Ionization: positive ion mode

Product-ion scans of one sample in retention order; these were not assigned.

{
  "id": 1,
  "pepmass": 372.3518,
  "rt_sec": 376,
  "Mz": [129.092, 270.281, 271.288, 372.353, 352.868, 244.882, 291.864, 116.932, 226.247, 338.844, 130.093, 268.259, 102.092, 294.874],
  "I": [999, 864, 285, 120, 84, 74, 74, 71, 71, 71, 70, 70, 68, 68]
}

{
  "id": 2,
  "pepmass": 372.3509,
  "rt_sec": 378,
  "Mz": [270.282, 129.092, 271.285, 309.899, 130.094, 102.088, 276.845, 330.900, 294.888, 145.099, 196.917, 289.299, 224.890, 293.928],
  "I": [999, 818, 218, 115, 108, 106, 81, 80, 77, 64, 64, 64, 61, 60]
}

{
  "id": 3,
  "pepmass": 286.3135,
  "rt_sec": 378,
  "Mz": [244.931, 234.932, 217.931, 230.935, 207.884, 198.914, 269.913, 242.946, 254.127, 284.301, 165.129, 182.918, 134.944, 162.921],
  "I": [999, 990, 794, 633, 580, 571, 562, 553, 544, 544, 526, 518, 508, 508]
}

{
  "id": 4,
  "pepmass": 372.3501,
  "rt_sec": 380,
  "Mz": [129.092, 270.283, 302.866, 102.099, 270.339, 321.883, 338.858, 245.874, 290.913, 187.879, 332.868, 236.895, 241.197, 109.103],
  "I": [999, 530, 261, 254, 247, 247, 247, 243, 243, 236, 236, 233, 229, 225]
}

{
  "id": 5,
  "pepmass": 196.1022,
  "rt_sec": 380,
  "Mz": [156.965, 171.965, 174.976, 138.954, 139.006, 147.062, 182.090, 164.084, 134.944, 156.942, 163.145, 155.077, 156.063, 173.085],
  "I": [999, 609, 549, 539, 470, 400, 380, 365, 350, 335, 325, 315, 315, 290]
}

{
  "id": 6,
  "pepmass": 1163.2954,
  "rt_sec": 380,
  "Mz": [242.287, 243.292, 169.135, 244.304, 959.047, 237.082, 317.205, 993.558, 492.325, 1010.789, 999.564, 214.167, 979.556, 922.000],
  "I": [999, 304, 219, 209, 198, 195, 195, 188, 181, 171, 168, 157, 154, 147]
}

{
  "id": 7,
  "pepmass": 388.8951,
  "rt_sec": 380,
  "Mz": [129.093, 335.897, 261.926, 266.866, 269.904, 334.865, 217.943, 107.087, 208.936, 130.097, 291.905, 340.306, 276.887, 283.996],
  "I": [999, 145, 106, 105, 103, 99, 90, 89, 89, 87, 87, 87, 86, 86]
}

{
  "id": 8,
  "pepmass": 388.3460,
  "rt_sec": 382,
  "Mz": [129.092, 332.869, 294.908, 299.179, 309.899, 173.959, 303.206, 130.094, 129.117, 336.890, 215.888, 147.118, 134.946, 282.335],
  "I": [999, 497, 423, 393, 362, 327, 292, 284, 279, 279, 275, 266, 262, 262]
}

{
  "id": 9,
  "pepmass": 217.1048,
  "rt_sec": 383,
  "Mz": [182.939, 179.969, 199.069, 173.938, 155.045, 171.032, 191.944, 203.949, 202.944, 131.029, 134.046, 124.928, 152.958, 181.057],
  "I": [999, 974, 873, 860, 847, 847, 847, 835, 809, 797, 797, 784, 784, 784]
}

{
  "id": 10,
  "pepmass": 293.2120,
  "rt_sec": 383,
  "Mz": [269.926, 179.108, 161.098, 215.900, 233.906, 203.109, 206.896, 209.129, 101.954, 260.923, 254.943, 133.104, 165.058, 219.139],
  "I": [999, 964, 919, 699, 681, 672, 672, 654, 637, 628, 601, 592, 566, 548]
}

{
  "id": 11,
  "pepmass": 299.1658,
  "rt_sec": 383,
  "Mz": [213.922, 239.934, 211.918, 280.904, 192.123, 212.924, 225.159, 181.127, 215.885, 232.862, 231.934, 145.101, 271.922, 260.914],
  "I": [999, 733, 669, 660, 641, 641, 632, 614, 596, 596, 586, 578, 559, 550]
}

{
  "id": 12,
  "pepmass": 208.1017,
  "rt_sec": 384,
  "Mz": [131.070, 189.002, 175.960, 176.079, 154.065, 194.964, 146.048, 125.937, 171.947, 192.963, 145.930, 156.078, 120.958, 165.147],
  "I": [999, 999, 941, 883, 848, 837, 813, 801, 767, 743, 732, 732, 697, 697]
}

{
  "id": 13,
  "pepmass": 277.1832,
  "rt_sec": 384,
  "Mz": [161.098, 137.061, 133.102, 179.111, 166.064, 162.103, 165.055, 134.104, 221.117, 147.080, 203.110, 236.944, 148.075, 175.112],
  "I": [999, 518, 461, 361, 187, 176, 175, 168, 161, 151, 133, 105, 103, 100]
}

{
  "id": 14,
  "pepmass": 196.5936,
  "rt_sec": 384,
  "Mz": [156.963, 174.973, 138.950, 126.036, 153.972, 135.938, 152.956, 167.047, 159.106, 121.030, 187.009, 192.976, 139.948, 170.959],
  "I": [999, 533, 479, 330, 301, 277, 268, 256, 244, 235, 235, 235, 231, 231]
}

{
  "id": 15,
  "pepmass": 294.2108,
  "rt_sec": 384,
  "Mz": [179.108, 161.097, 214.933, 175.114, 221.116, 165.055, 252.904, 204.931, 98.990, 231.937, 117.999, 224.896, 261.915, 170.972],
  "I": [999, 656, 520, 470, 439, 321, 321, 298, 289, 289, 280, 280, 280, 271]
}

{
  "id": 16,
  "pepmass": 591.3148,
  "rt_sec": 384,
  "Mz": [315.139, 316.141, 299.166, 321.826, 382.204, 146.093, 267.058, 528.318, 498.804, 495.829, 288.298, 300.185, 334.924, 313.089],
  "I": [999, 387, 170, 137, 137, 136, 128, 123, 115, 112, 110, 110, 106, 99]
}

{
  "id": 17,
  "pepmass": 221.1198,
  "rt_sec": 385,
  "Mz": [137.062, 161.097, 179.110, 146.073, 132.088, 105.071, 152.957, 140.962, 158.971, 150.956, 176.984, 165.058, 143.088, 203.007],
  "I": [999, 613, 587, 476, 434, 431, 373, 370, 351, 348, 332, 306, 300, 271]
}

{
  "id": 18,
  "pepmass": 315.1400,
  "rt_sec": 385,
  "Mz": [158.929, 142.087, 165.062, 186.893, 163.056, 222.105, 234.939, 290.906, 241.917, 258.928, 279.100, 201.049, 226.919, 161.100],
  "I": [999, 718, 708, 672, 654, 627, 627, 627, 581, 581, 581, 572, 572, 563]
}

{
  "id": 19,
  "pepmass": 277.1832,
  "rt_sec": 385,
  "Mz": [137.059, 161.099, 162.104, 179.105, 159.116, 165.057, 203.109, 221.115, 218.940, 115.972, 138.069, 193.122, 105.067, 212.925],
  "I": [999, 716, 528, 528, 485, 448, 443, 400, 396, 344, 344, 330, 325, 325]
}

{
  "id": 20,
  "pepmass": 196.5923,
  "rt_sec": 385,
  "Mz": [174.976, 156.964, 117.029, 138.951, 192.985, 145.087, 121.109, 140.960, 147.033, 123.117, 98.004, 137.044, 139.956, 187.010],
  "I": [999, 800, 245, 221, 218, 205, 178, 178, 172, 170, 162, 162, 159, 156]
}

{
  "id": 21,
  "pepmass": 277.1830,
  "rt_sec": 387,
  "Mz": [152.953, 202.930, 182.915, 180.950, 146.929, 143.085, 196.102, 176.909, 134.939, 137.057, 165.060, 149.055, 161.004, 213.922],
  "I": [999, 789, 608, 571, 556, 533, 518, 488, 481, 473, 466, 451, 443, 443]
}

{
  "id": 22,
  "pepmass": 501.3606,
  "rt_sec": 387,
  "Mz": [501.366, 293.263, 330.390, 227.271, 499.340, 406.872, 411.881, 442.237, 454.843, 226.244, 254.258, 255.254, 322.912, 334.862],
  "I": [999, 433, 433, 421, 409, 361, 361, 355, 349, 343, 343, 337, 325, 325]
}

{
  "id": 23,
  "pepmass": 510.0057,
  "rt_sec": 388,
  "Mz": [468.350, 388.908, 467.351, 394.388, 435.358, 309.868, 450.786, 499.242, 295.124, 452.817, 266.076, 193.112, 508.386, 288.951],
  "I": [999, 967, 889, 503, 464, 445, 412, 412, 400, 393, 387, 380, 354, 348]
}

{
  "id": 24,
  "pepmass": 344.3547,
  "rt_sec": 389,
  "Mz": [344.357, 327.340, 228.925, 240.903, 299.895, 143.004, 247.938, 311.893, 211.030, 276.920, 105.038, 263.004, 281.887, 319.203],
  "I": [999, 511, 476, 410, 380, 375, 369, 357, 333, 333, 327, 327, 315, 309]
}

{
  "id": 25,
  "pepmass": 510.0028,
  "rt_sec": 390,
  "Mz": [467.347, 420.827, 195.064, 476.543, 431.865, 508.153, 418.353, 409.921, 411.841, 191.181, 283.124, 445.818, 299.275, 468.327],
  "I": [999, 515, 507, 423, 407, 407, 400, 392, 392, 384, 377, 377, 369, 369]
}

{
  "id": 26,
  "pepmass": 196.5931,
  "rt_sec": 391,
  "Mz": [174.974, 135.040, 156.963, 175.108, 155.070, 190.167, 130.067, 141.074, 148.065, 188.972, 118.077, 147.121, 137.061, 156.070],
  "I": [999, 666, 539, 480, 421, 245, 235, 225, 222, 222, 219, 219, 215, 215]
}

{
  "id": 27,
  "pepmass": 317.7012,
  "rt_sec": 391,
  "Mz": [247.155, 259.068, 147.118, 180.953, 295.085, 277.077, 173.134, 225.038, 256.160, 242.934, 109.101, 269.045, 233.918, 252.186],
  "I": [999, 931, 664, 630, 602, 581, 575, 568, 520, 513, 506, 506, 500, 486]
}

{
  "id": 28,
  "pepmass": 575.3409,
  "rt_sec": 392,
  "Mz": [299.165, 317.174, 300.170, 318.179, 301.170, 414.997, 344.272, 402.896, 317.229, 359.959, 397.354, 147.067, 243.101, 502.793],
  "I": [999, 181, 163, 83, 48, 43, 36, 32, 32, 32, 32, 31, 31, 31]
}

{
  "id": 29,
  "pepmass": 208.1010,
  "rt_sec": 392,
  "Mz": [155.075, 124.048, 203.180, 132.926, 177.071, 201.035, 133.108, 147.937, 140.956, 202.140, 115.054, 194.098, 175.103, 203.061],
  "I": [999, 671, 640, 610, 595, 579, 541, 519, 503, 496, 480, 480, 465, 465]
}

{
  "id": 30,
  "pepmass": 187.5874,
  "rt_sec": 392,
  "Mz": [164.078, 173.097, 149.120, 157.074, 133.103, 167.019, 171.100, 146.996, 159.048, 135.036, 153.970, 126.038, 152.110, 170.959],
  "I": [999, 580, 566, 536, 485, 478, 455, 448, 433, 426, 426, 411, 411, 404]
}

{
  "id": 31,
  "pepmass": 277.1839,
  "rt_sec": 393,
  "Mz": [235.172, 183.911, 137.064, 179.110, 235.131, 248.082, 195.913, 213.143, 200.953, 184.912, 244.932, 178.102, 130.064, 145.068],
  "I": [999, 547, 524, 447, 407, 402, 396, 396, 391, 385, 385, 374, 368, 357]
}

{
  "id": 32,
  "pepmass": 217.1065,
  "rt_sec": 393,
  "Mz": [203.184, 164.079, 156.962, 183.966, 214.175, 166.038, 176.082, 202.140, 181.991, 120.938, 146.913, 160.087, 121.102, 163.115],
  "I": [999, 831, 695, 639, 591, 583, 543, 543, 527, 503, 503, 503, 488, 488]
}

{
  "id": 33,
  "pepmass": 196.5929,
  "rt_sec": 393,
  "Mz": [156.962, 174.975, 138.954, 175.971, 134.944, 173.105, 112.997, 155.038, 146.086, 170.114, 137.061, 164.097, 120.067, 165.124],
  "I": [999, 863, 482, 407, 358, 320, 279, 279, 253, 253, 249, 245, 241, 241]
}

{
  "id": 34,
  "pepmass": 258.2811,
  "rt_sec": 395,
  "Mz": [236.951, 212.926, 218.939, 185.021, 254.959, 226.930, 161.100, 198.922, 213.931, 210.926, 220.930, 216.936, 158.928, 234.941],
  "I": [999, 747, 633, 489, 460, 446, 439, 431, 417, 410, 410, 388, 381, 381]
}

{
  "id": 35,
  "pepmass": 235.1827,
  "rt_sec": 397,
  "Mz": [191.938, 146.917, 137.933, 210.926, 177.911, 198.925, 134.949, 190.950, 110.975, 178.999, 173.933, 196.934, 218.896, 194.092],
  "I": [999, 658, 641, 593, 569, 536, 528, 503, 479, 479, 463, 455, 455, 439]
}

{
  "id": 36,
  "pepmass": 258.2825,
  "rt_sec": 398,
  "Mz": [236.946, 200.932, 216.937, 254.958, 186.078, 105.029, 161.047, 173.931, 198.923, 218.938, 234.969, 234.948, 248.938, 212.924],
  "I": [999, 651, 599, 599, 464, 458, 451, 438, 419, 406, 393, 380, 380, 367]
}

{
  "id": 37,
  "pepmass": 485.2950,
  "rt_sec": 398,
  "Mz": [330.925, 485.297, 368.910, 378.823, 126.100, 211.036, 109.067, 378.029, 447.286, 427.224, 365.143, 445.125, 447.042, 312.916],
  "I": [999, 904, 657, 657, 628, 619, 590, 590, 590, 580, 561, 561, 561, 552]
}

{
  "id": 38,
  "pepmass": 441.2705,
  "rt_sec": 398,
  "Mz": [441.272, 414.843, 314.199, 439.312, 137.058, 359.386, 394.709, 161.095, 266.882, 401.228, 274.877, 268.951, 370.856, 285.147],
  "I": [999, 355, 342, 338, 324, 315, 302, 275, 271, 271, 266, 262, 258, 253]
}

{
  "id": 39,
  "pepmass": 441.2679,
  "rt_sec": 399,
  "Mz": [441.270, 121.102, 398.887, 417.295, 255.153, 348.201, 270.287, 249.124, 361.880, 123.117, 367.703, 158.968, 360.080, 191.182],
  "I": [999, 284, 268, 262, 220, 217, 211, 207, 207, 201, 195, 191, 191, 185]
}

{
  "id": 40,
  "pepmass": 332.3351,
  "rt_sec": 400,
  "Mz": [240.271, 332.335, 91.056, 241.277, 260.914, 207.102, 249.944, 254.878, 270.925, 182.047, 245.883, 112.993, 242.273, 269.938],
  "I": [999, 259, 240, 231, 122, 115, 102, 95, 93, 90, 90, 88, 88, 84]
}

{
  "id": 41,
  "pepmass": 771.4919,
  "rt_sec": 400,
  "Mz": [771.496, 622.624, 126.089, 660.354, 605.771, 729.522, 301.142, 158.968, 397.283, 768.822, 191.008, 302.143, 265.158, 296.164],
  "I": [999, 63, 59, 50, 48, 47, 46, 45, 43, 43, 41, 41, 40, 39]
}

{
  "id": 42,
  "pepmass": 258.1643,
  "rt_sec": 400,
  "Mz": [236.950, 218.939, 217.926, 200.931, 144.066, 252.952, 254.965, 198.941, 178.940, 146.101, 153.020, 200.965, 231.202, 239.925],
  "I": [999, 670, 397, 333, 287, 276, 266, 255, 251, 230, 230, 230, 220, 209]
}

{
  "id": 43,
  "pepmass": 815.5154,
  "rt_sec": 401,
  "Mz": [815.524, 353.251, 133.089, 680.715, 394.195, 716.375, 587.214, 686.762, 588.227, 745.721, 346.254, 656.794, 697.952, 372.170],
  "I": [999, 155, 139, 137, 128, 125, 119, 119, 114, 110, 105, 103, 96, 94]
}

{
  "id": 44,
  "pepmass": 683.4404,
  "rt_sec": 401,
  "Mz": [683.444, 508.876, 559.265, 258.899, 563.098, 594.232, 499.923, 540.796, 223.136, 256.063, 601.078, 351.189, 473.065, 520.801],
  "I": [999, 73, 63, 58, 58, 58, 56, 56, 54, 54, 54, 53, 51, 51]
}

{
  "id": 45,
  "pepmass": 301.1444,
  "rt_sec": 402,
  "Mz": [212.923, 260.027, 107.087, 213.873, 292.905, 137.056, 214.942, 176.941, 212.234, 97.989, 269.921, 105.072, 225.010, 263.932],
  "I": [999, 566, 489, 482, 482, 475, 454, 447, 447, 440, 440, 433, 426, 419]
}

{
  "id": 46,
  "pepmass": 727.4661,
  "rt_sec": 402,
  "Mz": [727.469, 158.970, 301.143, 352.219, 385.171, 135.009, 427.142, 490.274, 350.928, 707.438, 270.994, 459.827, 294.235, 366.830],
  "I": [999, 44, 35, 32, 32, 32, 32, 31, 30, 30, 29, 29, 28, 28]
}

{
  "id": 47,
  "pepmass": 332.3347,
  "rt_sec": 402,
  "Mz": [240.271, 272.898, 91.055, 217.053, 308.884, 241.280, 260.111, 191.947, 216.084, 147.132, 139.015, 320.891, 159.003, 207.079],
  "I": [999, 513, 410, 387, 351, 306, 306, 301, 283, 279, 274, 274, 270, 257]
}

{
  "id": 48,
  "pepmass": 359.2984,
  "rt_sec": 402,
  "Mz": [149.136, 163.149, 107.085, 109.101, 135.116, 195.137, 290.909, 121.101, 189.170, 95.085, 239.135, 147.117, 239.041, 151.074],
  "I": [999, 895, 890, 890, 884, 749, 630, 603, 583, 567, 562, 546, 406, 401]
}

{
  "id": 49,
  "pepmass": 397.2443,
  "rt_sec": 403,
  "Mz": [359.299, 323.274, 249.190, 237.189, 135.116, 341.290, 181.128, 173.131, 278.947, 395.383, 86.040, 298.315, 205.157, 263.203],
  "I": [999, 727, 626, 544, 538, 538, 480, 468, 461, 461, 449, 449, 443, 430]
}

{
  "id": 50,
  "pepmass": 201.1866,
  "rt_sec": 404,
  "Mz": [158.974, 140.962, 122.950, 176.983, 194.998, 101.954, 101.088, 113.966, 96.941, 174.993, 140.897, 95.085, 138.943, 142.959],
  "I": [999, 973, 856, 753, 493, 467, 448, 428, 422, 409, 357, 344, 344, 337]
}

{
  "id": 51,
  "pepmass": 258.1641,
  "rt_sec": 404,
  "Mz": [239.133, 97.991, 233.081, 109.105, 121.101, 142.966, 234.937, 200.930, 110.038, 228.937, 143.052, 215.938, 255.055, 149.132],
  "I": [999, 652, 611, 601, 456, 424, 414, 409, 404, 383, 368, 362, 362, 357]
}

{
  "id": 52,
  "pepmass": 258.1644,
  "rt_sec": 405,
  "Mz": [239.130, 218.940, 200.932, 123.118, 142.056, 216.131, 240.144, 129.038, 129.081, 161.136, 190.082, 198.924, 217.911, 216.939],
  "I": [999, 811, 456, 420, 304, 268, 268, 264, 244, 244, 236, 236, 236, 232]
}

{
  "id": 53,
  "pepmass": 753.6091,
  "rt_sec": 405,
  "Mz": [359.297, 360.301, 341.289, 249.188, 323.279, 259.213, 676.546, 191.153, 121.102, 122.105, 320.246, 183.147, 195.143, 277.219],
  "I": [999, 438, 259, 235, 181, 162, 130, 127, 121, 121, 121, 119, 116, 116]
}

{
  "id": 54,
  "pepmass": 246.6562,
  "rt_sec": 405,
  "Mz": [119.046, 208.137, 177.081, 189.164, 245.101, 96.091, 137.056, 189.041, 201.161, 95.083, 97.063, 144.061, 227.188, 239.155],
  "I": [999, 950, 900, 826, 826, 814, 814, 801, 801, 789, 789, 789, 777, 752]
}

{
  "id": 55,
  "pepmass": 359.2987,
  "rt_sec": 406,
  "Mz": [135.117, 149.137, 121.102, 95.086, 163.148, 109.103, 165.092, 123.118, 107.086, 338.909, 161.134, 239.136, 133.103, 153.091],
  "I": [999, 781, 705, 594, 503, 495, 425, 408, 406, 395, 351, 349, 340, 340]
}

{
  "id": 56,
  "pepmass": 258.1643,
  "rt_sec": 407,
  "Mz": [218.940, 236.949, 234.942, 200.927, 254.955, 143.038, 200.945, 135.061, 150.099, 191.936, 143.007, 217.127, 172.069, 209.048],
  "I": [999, 807, 725, 705, 540, 486, 486, 472, 465, 465, 452, 445, 431, 431]
}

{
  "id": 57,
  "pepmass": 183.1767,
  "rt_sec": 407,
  "Mz": [101.948, 158.968, 133.980, 88.957, 115.969, 142.986, 120.930, 140.959, 177.985, 138.964, 168.974, 122.953, 97.959, 118.966],
  "I": [999, 543, 462, 433, 399, 387, 370, 358, 352, 306, 300, 294, 289, 271]
}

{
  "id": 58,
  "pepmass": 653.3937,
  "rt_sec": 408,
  "Mz": [653.393, 372.224, 478.544, 351.167, 308.080, 387.867, 404.912, 232.933, 375.252, 651.414, 471.815, 462.854, 547.295, 316.882],
  "I": [999, 153, 139, 121, 116, 112, 112, 106, 106, 106, 102, 100, 100, 96]
}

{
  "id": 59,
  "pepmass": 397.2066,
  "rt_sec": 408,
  "Mz": [135.082, 119.085, 107.085, 133.108, 161.103, 317.286, 171.126, 242.924, 350.105, 205.088, 310.888, 298.309, 337.218, 159.118],
  "I": [999, 558, 534, 428, 305, 289, 262, 252, 252, 232, 229, 222, 222, 216]
}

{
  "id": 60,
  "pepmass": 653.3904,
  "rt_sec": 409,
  "Mz": [653.396, 261.127, 344.301, 451.505, 198.091, 230.192, 449.828, 612.392, 522.784, 545.862, 358.100, 556.783, 651.465, 491.826],
  "I": [999, 319, 269, 269, 248, 231, 218, 218, 206, 197, 189, 185, 185, 180]
}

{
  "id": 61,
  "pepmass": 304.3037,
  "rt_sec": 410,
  "Mz": [240.906, 145.018, 270.955, 304.303, 119.087, 233.948, 180.958, 226.914, 234.957, 275.154, 210.981, 248.942, 146.966, 234.929],
  "I": [999, 820, 789, 747, 715, 683, 673, 673, 631, 620, 589, 589, 579, 568]
}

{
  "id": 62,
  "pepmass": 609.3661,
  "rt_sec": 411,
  "Mz": [609.368, 393.062, 471.418, 446.848, 552.251, 570.299, 434.810, 316.199, 541.759, 298.174, 406.318, 411.910, 449.030, 485.171],
  "I": [999, 231, 213, 197, 194, 185, 179, 176, 167, 164, 164, 164, 164, 164]
}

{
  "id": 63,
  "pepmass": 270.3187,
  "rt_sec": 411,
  "Mz": [107.088, 144.061, 91.055, 109.104, 129.070, 183.066, 261.116, 95.085, 162.940, 139.008, 113.137, 142.080, 230.932, 179.113],
  "I": [999, 618, 534, 526, 519, 511, 511, 503, 503, 488, 480, 473, 473, 465]
}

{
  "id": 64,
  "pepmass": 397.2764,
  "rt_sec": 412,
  "Mz": [337.215, 298.317, 318.880, 104.104, 347.889, 258.880, 300.899, 349.859, 302.936, 336.890, 126.971, 320.691, 338.367, 268.853],
  "I": [999, 725, 610, 583, 583, 575, 566, 566, 557, 548, 530, 521, 513, 504]
}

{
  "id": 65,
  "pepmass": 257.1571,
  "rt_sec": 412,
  "Mz": [158.930, 236.947, 218.938, 225.138, 188.109, 192.902, 204.928, 224.926, 225.177, 234.137, 175.992, 97.994, 237.931, 216.131],
  "I": [999, 798, 666, 657, 587, 561, 561, 561, 561, 552, 543, 535, 526, 508]
}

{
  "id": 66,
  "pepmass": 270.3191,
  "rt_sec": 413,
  "Mz": [207.122, 227.182, 225.135, 161.098, 161.139, 202.174, 128.989, 182.934, 229.206, 213.931, 171.123, 198.049, 107.050, 147.126],
  "I": [999, 626, 611, 409, 394, 373, 353, 353, 353, 348, 343, 343, 338, 323]
}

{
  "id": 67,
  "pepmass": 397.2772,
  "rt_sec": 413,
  "Mz": [397.281, 337.211, 277.888, 353.311, 306.152, 359.239, 184.083, 241.110, 310.920, 243.865, 339.220, 357.246, 163.148, 107.085],
  "I": [999, 275, 231, 231, 215, 199, 190, 190, 190, 187, 187, 187, 183, 180]
}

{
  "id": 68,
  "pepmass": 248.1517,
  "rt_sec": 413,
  "Mz": [216.129, 225.136, 206.122, 175.145, 207.119, 184.955, 161.131, 170.103, 229.159, 202.930, 231.947, 206.931, 208.127, 188.120],
  "I": [999, 719, 614, 482, 451, 447, 408, 400, 400, 330, 315, 280, 280, 268]
}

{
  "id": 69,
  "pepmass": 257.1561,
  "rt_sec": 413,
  "Mz": [198.918, 236.952, 216.130, 252.951, 223.942, 200.926, 192.104, 234.943, 133.979, 169.052, 159.121, 170.016, 254.961, 200.953],
  "I": [999, 738, 732, 643, 560, 496, 471, 465, 414, 407, 401, 395, 388, 382]
}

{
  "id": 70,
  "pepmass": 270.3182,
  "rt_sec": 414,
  "Mz": [225.133, 221.931, 119.087, 254.902, 101.950, 120.927, 140.066, 188.111, 140.958, 156.090, 182.084, 199.155, 121.061, 215.076],
  "I": [999, 886, 446, 432, 425, 418, 418, 418, 411, 411, 411, 397, 390, 390]
}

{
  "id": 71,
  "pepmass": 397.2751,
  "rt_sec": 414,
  "Mz": [319.205, 339.222, 311.222, 341.103, 321.217, 296.863, 125.001, 322.221, 327.196, 296.205, 336.879, 165.021, 375.252, 325.165],
  "I": [999, 826, 795, 795, 775, 765, 703, 693, 693, 653, 653, 632, 632, 602]
}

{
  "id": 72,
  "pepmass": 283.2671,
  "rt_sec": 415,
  "Mz": [149.134, 107.089, 95.093, 121.099, 185.907, 139.115, 203.921, 93.068, 158.935, 167.142, 111.079, 177.159, 97.065, 191.944],
  "I": [999, 836, 768, 741, 584, 530, 503, 476, 469, 449, 442, 442, 435, 435]
}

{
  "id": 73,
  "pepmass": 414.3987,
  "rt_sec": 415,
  "Mz": [171.139, 270.281, 345.240, 98.977, 352.877, 414.393, 307.249, 370.899, 338.902, 191.107, 354.888, 137.063, 213.180, 357.282],
  "I": [999, 671, 524, 282, 198, 188, 146, 144, 142, 131, 131, 129, 129, 129]
}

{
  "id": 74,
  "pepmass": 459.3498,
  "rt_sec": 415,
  "Mz": [165.094, 340.239, 345.240, 357.235, 166.095, 339.221, 259.123, 376.247, 376.811, 109.103, 123.117, 273.190, 358.268, 365.208],
  "I": [999, 443, 331, 273, 225, 167, 153, 153, 153, 151, 151, 148, 148, 148]
}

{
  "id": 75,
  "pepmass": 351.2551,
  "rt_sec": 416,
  "Mz": [339.223, 321.216, 322.217, 282.316, 340.234, 107.089, 119.016, 181.124, 91.055, 270.281, 282.147, 305.229, 164.158, 135.116],
  "I": [999, 458, 312, 177, 175, 125, 113, 108, 106, 106, 106, 106, 102, 100]
}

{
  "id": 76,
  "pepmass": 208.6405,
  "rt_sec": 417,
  "Mz": [167.039, 199.067, 195.069, 203.064, 185.049, 171.034, 189.045, 181.056, 153.024, 157.018, 139.014, 124.051, 137.030, 155.976],
  "I": [999, 899, 891, 751, 747, 695, 643, 621, 460, 382, 326, 321, 317, 295]
}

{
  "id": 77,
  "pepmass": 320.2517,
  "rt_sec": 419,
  "Mz": [139.113, 107.085, 283.155, 265.251, 237.120, 255.042, 135.120, 223.219, 149.133, 163.150, 268.875, 284.153, 115.112, 306.099],
  "I": [999, 771, 771, 720, 632, 617, 588, 529, 507, 507, 478, 478, 463, 463]
}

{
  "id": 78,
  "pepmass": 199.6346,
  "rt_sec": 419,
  "Mz": [158.973, 140.962, 156.965, 138.954, 176.982, 114.096, 185.050, 174.974, 189.060, 164.028, 116.927, 139.011, 101.020, 182.060],
  "I": [999, 907, 483, 474, 439, 285, 285, 276, 199, 193, 190, 187, 178, 178]
}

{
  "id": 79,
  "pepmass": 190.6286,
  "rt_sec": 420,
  "Mz": [149.121, 129.990, 158.978, 172.007, 110.013, 110.977, 167.045, 119.000, 97.969, 131.067, 137.023, 182.915, 134.944, 131.092],
  "I": [999, 521, 448, 448, 441, 441, 426, 419, 397, 389, 338, 338, 323, 309]
}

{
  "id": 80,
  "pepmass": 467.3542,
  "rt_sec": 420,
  "Mz": [467.354, 433.993, 352.870, 465.319, 453.342, 326.063, 357.243, 262.937, 318.885, 159.051, 425.310, 241.927, 339.235, 376.406],
  "I": [999, 194, 184, 184, 179, 176, 174, 171, 161, 148, 146, 140, 140, 138]
}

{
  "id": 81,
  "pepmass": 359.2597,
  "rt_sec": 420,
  "Mz": [340.231, 357.234, 321.216, 235.894, 292.900, 247.258, 124.126, 286.884, 117.067, 153.007, 115.076, 307.134, 241.079, 356.862],
  "I": [999, 814, 781, 739, 722, 655, 638, 630, 571, 562, 529, 529, 512, 504]
}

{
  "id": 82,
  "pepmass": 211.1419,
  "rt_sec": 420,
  "Mz": [199.064, 171.032, 139.009, 153.021, 181.053, 185.049, 203.067, 195.073, 209.082, 98.978, 106.962, 199.039, 207.059, 119.013],
  "I": [999, 907, 844, 729, 695, 655, 597, 586, 551, 522, 500, 425, 419, 379]
}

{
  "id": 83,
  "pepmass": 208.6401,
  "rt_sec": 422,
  "Mz": [164.121, 143.946, 161.098, 178.137, 146.101, 174.125, 186.970, 184.961, 116.032, 135.076, 176.113, 185.047, 98.975, 152.953],
  "I": [999, 779, 779, 779, 758, 724, 724, 714, 702, 702, 702, 670, 659, 659]
}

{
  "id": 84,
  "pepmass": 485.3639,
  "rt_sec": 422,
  "Mz": [485.368, 342.881, 407.973, 298.291, 271.132, 274.907, 271.283, 415.837, 233.200, 372.846, 376.371, 187.081, 271.161, 312.925],
  "I": [999, 908, 882, 843, 830, 818, 804, 804, 791, 791, 779, 726, 726, 714]
}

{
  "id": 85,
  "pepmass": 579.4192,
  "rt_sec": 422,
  "Mz": [467.353, 468.347, 476.096, 543.818, 522.382, 363.047, 321.219, 161.019, 283.191, 461.198, 283.121, 359.273, 135.054, 485.364],
  "I": [999, 718, 308, 293, 289, 277, 250, 226, 226, 226, 222, 222, 215, 215]
}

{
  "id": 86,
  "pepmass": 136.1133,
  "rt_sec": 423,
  "Mz": [136.114, 133.981, 121.089, 122.093, 132.083, 115.972, 122.960, 120.083, 103.056, 134.099, 116.928, 126.965, 116.049, 106.066],
  "I": [999, 906, 614, 472, 385, 366, 360, 335, 298, 273, 267, 186, 136, 87]
}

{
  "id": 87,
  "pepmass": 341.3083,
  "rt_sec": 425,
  "Mz": [109.104, 121.102, 322.222, 142.947, 268.882, 161.130, 289.164, 215.103, 107.083, 267.914, 133.104, 329.905, 147.121, 137.128],
  "I": [999, 798, 625, 452, 424, 402, 385, 363, 357, 357, 352, 352, 335, 324]
}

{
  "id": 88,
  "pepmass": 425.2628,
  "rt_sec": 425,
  "Mz": [321.213, 303.200, 339.219, 373.226, 322.218, 355.217, 357.230, 337.211, 385.182, 252.888, 225.075, 266.918, 355.878, 385.276],
  "I": [999, 605, 500, 412, 384, 327, 294, 291, 279, 272, 242, 227, 227, 218]
}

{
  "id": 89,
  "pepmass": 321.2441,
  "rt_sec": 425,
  "Mz": [290.903, 234.908, 205.108, 227.059, 264.064, 254.937, 208.913, 288.744, 214.004, 218.190, 267.914, 241.923, 159.118, 270.876],
  "I": [999, 685, 370, 370, 365, 354, 342, 342, 314, 314, 314, 298, 286, 281]
}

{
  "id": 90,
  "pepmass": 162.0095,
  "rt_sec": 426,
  "Mz": [135.105, 146.083, 120.080, 115.968, 101.946, 104.048, 106.966, 104.006, 132.083, 114.997, 156.954, 134.100, 134.944, 119.960],
  "I": [999, 850, 574, 519, 496, 496, 496, 472, 456, 409, 393, 385, 338, 307]
}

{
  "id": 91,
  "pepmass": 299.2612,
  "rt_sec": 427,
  "Mz": [107.086, 95.086, 111.121, 121.103, 212.921, 242.921, 136.951, 96.087, 194.031, 122.109, 222.934, 109.103, 296.942, 108.999],
  "I": [999, 843, 448, 434, 429, 424, 325, 320, 316, 311, 306, 297, 297, 292]
}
